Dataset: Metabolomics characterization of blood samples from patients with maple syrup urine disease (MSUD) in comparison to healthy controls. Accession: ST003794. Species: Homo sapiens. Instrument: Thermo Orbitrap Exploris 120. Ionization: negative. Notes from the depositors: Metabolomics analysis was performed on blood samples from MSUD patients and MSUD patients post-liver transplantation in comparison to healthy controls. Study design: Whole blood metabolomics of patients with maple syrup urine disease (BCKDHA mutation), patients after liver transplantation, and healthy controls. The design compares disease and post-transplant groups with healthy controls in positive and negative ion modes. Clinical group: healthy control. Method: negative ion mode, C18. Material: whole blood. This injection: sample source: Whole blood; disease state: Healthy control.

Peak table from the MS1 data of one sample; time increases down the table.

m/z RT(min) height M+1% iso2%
172.986 0.58 8.3e4 - -
204.004 0.58 8.2e4 - -
174.931 0.58 8.0e4 - -
369.983 0.59 7.4e5 - -
78.959 0.59 2.2e5 - -
174.002 0.59 2.2e5 - -
346.841 0.59 2.0e5 - -
467.960 0.59 1.8e5 - -
356.870 0.59 1.6e5 - -
338.969 0.59 1.5e5 - -
219.046 0.59 1.5e5 - -
278.986 0.59 1.4e5 - -
268.801 0.59 1.3e5 - -
402.963 0.59 1.3e5 - -
112.897 0.59 1.2e5 - -
74.962 0.59 1.1e5 - -
337.974 0.59 1.1e5 - -
410.062 0.59 8.3e4 - -
165.040 0.59 2.7e5 - -
186.046 0.59 2.0e5 - -
171.947 0.59 1.9e5 - -
260.980 0.59 1.9e5 - -
258.931 0.59 1.4e5 - -
376.964 0.59 1.4e5 - -
328.875 0.59 1.1e5 - -
364.812 0.59 1.1e5 - -
161.022 0.59 1.1e5 - -
445.913 0.59 8.8e4 - -
187.042 0.60 7.0e5 - -
310.151 0.60 5.0e5 - -
300.749 0.60 2.5e5 - -
417.965 0.60 1.3e5 - -
254.942 0.60 9.0e4 - -
212.090 0.60 6.9e5 - -
443.916 0.60 2.3e5 - -
170.902 0.60 1.7e5 - -
218.994 0.60 1.7e5 - -
190.043 0.60 1.2e5 - -
204.020 0.60 1.3e5 - -
80.002 0.60 1.2e5 - -
294.960 0.60 1.1e5 - -
240.992 0.60 9.7e4 - -
227.101 0.60 8.7e4 - -
212.927 0.60 8.2e4 - -
102.932 0.60 6.5e4 - -
228.064 0.61 4.2e5 - -
188.046 0.61 4.0e5 - -
243.968 0.61 1.3e5 - -
294.094 0.61 1.2e5 - -
269.097 0.61 1.1e5 - -
242.052 0.61 1.1e5 - -
426.852 0.61 6.8e4 - -
197.940 0.61 6.2e4 - -
295.103 0.61 1.4e5 - -
202.987 0.61 9.9e4 - -
152.937 0.61 7.0e4 - -
99.006 0.62 4.6e5 - -
84.991 0.62 8.2e4 - -
115.040 0.62 3.3e5 - -
360.990 0.62 1.3e5 - -
214.924 0.62 7.1e4 - -
258.893 0.62 6.6e4 - -
270.916 0.62 6.3e4 - -
418.948 0.62 6.0e4 - -
379.083 0.62 5.9e4 - -
263.012 0.63 1.2e5 - -
187.885 0.63 1.1e5 - -
126.998 0.63 6.4e4 - -
216.039 0.63 4.7e4 - -
336.945 0.63 1.2e5 - -
189.882 0.63 8.1e4 - -
221.067 0.63 6.9e4 - -
398.982 0.63 6.7e4 - -
278.929 0.63 6.5e4 - -
214.988 0.63 5.4e4 - -
277.033 0.63 5.2e4 - -
330.872 0.63 5.1e4 - -
308.940 0.63 4.6e4 - -
181.009 0.64 1.2e5 - -
156.987 0.64 7.2e4 - -
103.040 0.64 8.1e5 - -
160.936 0.64 4.9e5 - -
366.109 0.64 2.8e5 19 48
414.956 0.64 8.3e4 - -
415.954 0.64 7.3e4 - -
254.885 0.64 6.0e4 - -
126.905 0.64 5.2e4 - -
198.075 0.65 3.4e5 - -
228.993 0.65 1.4e5 - -
163.840 0.65 8.0e4 - -
186.887 0.65 7.1e4 - -
186.017 0.65 6.5e4 - -
99.009 0.65 5.1e4 - -
321.080 0.65 4.7e4 - -
211.929 0.65 3.2e5 - -
210.931 0.65 2.9e5 - -
316.979 0.65 2.0e5 - -
213.926 0.65 1.1e5 - -
165.837 0.65 9.6e4 - -
302.963 0.65 9.0e4 - -
318.974 0.65 7.4e4 - -
212.928 0.65 6.6e4 - -
190.054 0.65 6.5e4 - -
293.932 0.65 5.8e4 - -
122.023 0.65 5.2e4 - -
82.028 0.65 4.9e4 - -
317.977 0.65 3.1e5 - -
332.953 0.65 1.2e5 - -
333.951 0.65 1.1e5 - -
98.967 0.65 1.1e5 - -
262.955 0.65 6.1e4 - -
136.035 0.65 5.6e4 - -
334.948 0.65 4.4e4 - -
136.892 0.66 7.3e5 - -
148.044 0.66 2.4e5 - -
138.056 0.66 2.2e5 - -
166.994 0.66 1.9e5 - -
181.051 0.66 1.2e5 - -
157.901 0.66 1.0e5 - -
278.044 0.66 9.0e4 - -
303.961 0.66 8.6e4 - -
137.892 0.66 8.3e4 - -
195.052 0.66 5.0e4 - -
243.009 0.66 4.5e4 - -
278.981 0.66 2.6e5 - -
117.929 0.66 2.3e5 - -
373.209 0.66 1.3e5 - -
177.023 0.66 6.7e4 - -
182.046 0.66 5.9e4 - -
152.072 0.66 4.6e4 - -
164.072 0.67 4.4e5 - -
173.987 0.67 2.6e5 - -
281.971 0.67 8.3e4 - -
132.900 0.67 1.2e5 - -
165.042 0.67 5.5e4 - -
124.040 0.67 4.4e4 - -
158.939 0.68 4.5e5 - -
135.895 0.68 2.9e5 6 -
115.921 0.68 1.1e5 - -
239.033 0.68 6.3e4 - -
100.934 0.68 6.6e5 - -
159.939 0.68 4.8e5 - -
164.072 0.68 4.5e5 9 -
120.032 0.68 4.1e5 - -
190.054 0.68 2.1e5 - -
161.936 0.68 1.8e5 - -
359.125 0.68 9.6e4 - -
306.049 0.68 8.7e4 - -
237.916 0.68 6.8e4 - -
178.051 0.68 4.9e4 - -
162.934 0.68 4.8e4 - -
293.032 0.68 4.6e4 - -
187.010 0.69 2.9e5 - -
238.913 0.69 2.4e5 - -
307.047 0.69 1.4e5 15 -
189.007 0.69 4.6e4 - -
200.859 0.69 6.9e4 - -
194.906 0.69 1.2e5 - -
203.023 0.70 1.3e5 - -
118.927 0.70 1.1e5 - -
78.919 0.70 7.9e5 - -
117.929 0.70 4.6e5 - -
114.934 0.70 2.0e5 - -
136.892 0.71 5.4e5 - -
176.970 0.71 1.3e5 - -
121.016 0.71 1.1e5 - -
78.919 0.72 7.9e5 - -
187.010 0.72 2.7e5 8 -
118.927 0.73 1.3e5 - -
187.885 0.73 6.0e4 - -
120.032 0.74 4.2e5 - -
135.031 0.74 5.9e4 - -
121.029 0.74 5.6e4 - -
176.950 0.74 1.2e5 - -
130.965 0.75 6.3e4 - -
164.072 0.75 3.0e5 - -
166.994 0.75 1.6e5 - -
78.919 0.76 7.5e5 - -
89.024 0.76 5.1e5 - -
118.927 0.76 1.1e5 - -
214.859 0.76 9.0e4 - -
218.852 0.76 4.5e4 - -
216.854 0.76 8.2e5 - -
117.929 0.76 4.3e5 - -
93.021 0.76 2.2e5 - -
217.854 0.76 1.8e5 9 -
121.016 0.76 9.7e4 - -
194.906 0.76 8.6e4 - -
176.970 0.77 1.4e5 - -
203.023 0.77 9.3e4 - -
78.919 0.78 7.3e5 - -
203.023 0.78 9.9e4 - -
187.010 0.80 1.6e5 - -
121.030 0.80 6.1e4 - -
221.958 0.80 8.1e5 - -
80.917 0.80 8.1e5 - -
89.024 0.80 4.7e5 - -
158.939 0.82 5.4e5 - -
89.024 0.82 4.5e5 - -
80.002 0.83 6.6e4 - -
78.919 0.83 7.5e5 - -
117.929 0.83 3.6e5 - -
100.934 0.83 3.0e5 - -
118.927 0.84 1.0e5 - -
130.944 0.84 9.4e4 - -
147.959 0.85 1.4e5 - -
100.934 0.86 2.8e5 - -
235.966 0.86 4.6e4 - -
117.929 0.86 3.8e5 - -
216.854 0.87 5.5e5 - -
187.010 0.87 1.3e5 - -
116.930 0.88 6.5e4 - -
80.917 0.89 7.8e5 - -
176.950 0.89 1.3e5 - -
121.016 0.89 1.2e5 - -
135.031 0.90 6.9e4 - -
120.032 0.91 4.1e5 - -
80.002 0.91 7.6e4 - -
75.009 0.91 6.3e4 - -
93.021 0.91 2.1e5 - -
160.038 0.91 2.0e5 - -
117.929 0.92 3.5e5 - -
100.934 0.92 3.1e5 - -
144.923 0.92 1.0e5 - -
180.067 0.92 2.8e5 - -
135.031 0.94 1.4e5 9 9
176.970 0.94 1.4e5 11 -
136.027 0.95 7.6e4 - -
89.024 0.95 4.1e5 - -
164.072 0.95 2.0e5 - -
121.016 0.96 1.0e5 - -
118.927 0.96 1.0e5 - -
216.854 0.97 5.8e5 - -
164.072 0.97 2.1e5 - -
147.959 0.97 1.3e5 - -
130.087 0.98 3.8e5 - -
160.939 0.98 5.1e4 - -
220.960 0.99 3.7e5 8 2
141.017 0.99 7.0e5 - -
121.030 0.99 6.0e4 - -
118.016 1.01 8.3e4 - -
176.950 1.01 1.4e5 - -
160.939 1.01 5.5e4 - -
141.017 1.02 7.0e5 - -
216.854 1.02 5.8e5 - -
93.021 1.02 2.2e5 - -
176.970 1.02 1.5e5 - -
118.927 1.02 9.7e4 - -
222.961 1.02 6.3e4 - -
117.929 1.02 3.5e5 - -
117.929 1.03 3.4e5 - -
66.010 1.03 1.8e5 - -
147.959 1.03 1.5e5 - -
78.919 1.04 8.0e5 - -
75.009 1.05 8.6e4 - -
161.022 1.05 8.5e4 - -
118.016 1.05 8.2e4 - -
158.939 1.05 5.9e5 - -
78.919 1.05 8.0e5 - -
80.917 1.05 7.8e5 - -
134.895 1.05 2.9e5 - -
238.969 1.05 2.8e5 - -
121.016 1.05 1.2e5 - -
100.934 1.07 2.7e5 - -
176.950 1.07 1.2e5 - -
160.038 1.08 2.0e5 - -
120.032 1.08 4.4e5 - -
164.072 1.08 2.0e5 - -
207.942 1.09 6.8e4 - -
235.966 1.09 5.0e4 - -
216.854 1.10 5.1e5 - -
89.024 1.10 3.7e5 - -
117.929 1.10 3.7e5 - -
100.934 1.10 2.6e5 - -
66.010 1.10 1.9e5 - -
116.930 1.10 7.2e4 - -
130.965 1.10 6.9e4 - -
80.917 1.10 7.9e5 - -
93.021 1.10 2.1e5 - -
176.950 1.10 1.4e5 - -
235.967 1.10 5.8e4 - -
126.965 1.10 8.2e5 - -
237.978 1.10 8.3e4 - -
161.022 1.11 1.0e5 - -
234.969 1.11 5.0e4 - -
160.038 1.12 2.2e5 - -
93.021 1.14 2.2e5 - -
80.917 1.14 8.0e5 - -
100.934 1.15 2.6e5 - -
141.017 1.15 6.6e5 - -
127.001 1.16 2.3e5 - -
160.038 1.16 2.2e5 - -
164.072 1.16 2.0e5 - -
117.929 1.17 3.2e5 - -
232.869 1.18 7.4e4 - -
78.919 1.19 8.0e5 - -
66.010 1.19 1.8e5 - -
176.970 1.19 1.5e5 - -
117.929 1.20 3.4e5 - -
134.895 1.20 1.8e5 - -
80.917 1.20 8.0e5 - -
141.017 1.20 6.3e5 - -
127.001 1.21 2.2e5 - -
164.072 1.21 2.3e5 - -
217.003 1.22 3.6e5 - -
114.934 1.22 1.6e5 - -
233.867 1.22 1.0e5 - -
100.934 1.22 2.5e5 - -
312.823 1.22 7.0e4 - -
89.024 1.23 3.7e5 - -
166.994 1.23 1.3e5 - -
141.017 1.23 6.5e5 - -
191.984 1.23 8.6e4 - -
93.021 1.24 2.1e5 5 -
160.939 1.24 4.6e4 - -
75.009 1.25 9.9e4 - -
240.968 1.26 8.4e4 9 -
116.930 1.26 5.6e4 - -
66.010 1.26 1.8e5 - -
141.017 1.27 6.1e5 - -
234.970 1.27 4.4e4 - -
93.021 1.27 2.1e5 - -
147.959 1.27 1.4e5 - -
100.934 1.28 2.4e5 - -
78.919 1.28 7.8e5 - -
89.024 1.28 3.5e5 - -
160.038 1.29 2.2e5 - -
127.001 1.30 2.2e5 - -
93.021 1.32 2.2e5 - -
237.971 1.33 8.4e4 - -
411.936 1.33 1.4e5 - -
176.970 1.33 1.4e5 - -
114.934 1.33 1.6e5 - -
202.987 1.33 1.2e5 8 -
121.016 1.34 1.2e5 - -
93.021 1.35 2.1e5 - -
100.934 1.35 2.4e5 - -
176.950 1.35 1.4e5 - -
118.927 1.36 9.8e4 - -
166.994 1.36 1.4e5 - -
175.953 1.37 5.3e4 - -
238.969 1.37 2.8e5 - -
93.021 1.37 2.2e5 - -
66.010 1.37 1.7e5 - -
369.925 1.37 1.5e5 - -
201.026 1.37 1.4e5 - -
100.934 1.37 2.3e5 - -
127.001 1.37 2.0e5 - -
409.829 1.37 4.6e4 - -
191.984 1.38 9.5e4 - -
147.959 1.38 1.5e5 - -
160.939 1.38 5.1e4 - -
201.026 1.39 1.3e5 - -
174.955 1.39 3.7e5 - -
176.970 1.39 1.6e5 - -
371.920 1.39 5.9e4 - -
114.934 1.40 1.4e5 - -
163.953 1.40 7.8e4 - -
162.893 1.40 5.1e4 - -
117.929 1.40 3.2e5 - -
127.001 1.40 2.3e5 - -
93.021 1.40 2.2e5 5 -
80.917 1.41 8.0e5 - -
141.017 1.41 6.1e5 - -
160.038 1.41 2.2e5 - -
370.923 1.41 1.7e5 - -
147.959 1.41 1.4e5 - -
66.010 1.42 1.9e5 - -
114.934 1.42 1.5e5 - -
176.950 1.42 1.4e5 - -
144.923 1.42 1.0e5 - -
121.030 1.42 4.9e4 - -
234.969 1.42 4.5e4 - -
159.939 1.42 3.8e5 - -
413.931 1.43 5.8e4 - -
216.854 1.43 4.0e5 - -
164.072 1.43 2.1e5 - -
100.934 1.44 2.5e5 - -
93.021 1.45 2.4e5 - -
160.038 1.46 2.2e5 - -
159.939 1.46 7.6e5 - -
141.017 1.46 6.4e5 - -
236.980 1.46 5.2e4 - -
80.917 1.47 8.1e5 - -
142.925 1.47 1.4e5 - -
234.969 1.47 4.5e4 - -
216.854 1.47 3.3e5 - -
237.975 1.47 1.2e5 - -
121.016 1.47 1.1e5 - -
368.927 1.47 4.4e4 - -
89.024 1.48 3.7e5 - -
66.010 1.48 1.8e5 - -
80.917 1.49 8.0e5 - -
202.987 1.49 1.3e5 - -
158.939 1.49 7.4e5 - -
100.934 1.49 2.0e5 - -
78.919 1.50 7.6e5 - -
164.072 1.50 1.8e5 - -
410.938 1.50 7.7e4 - -
162.940 1.50 5.6e4 - -
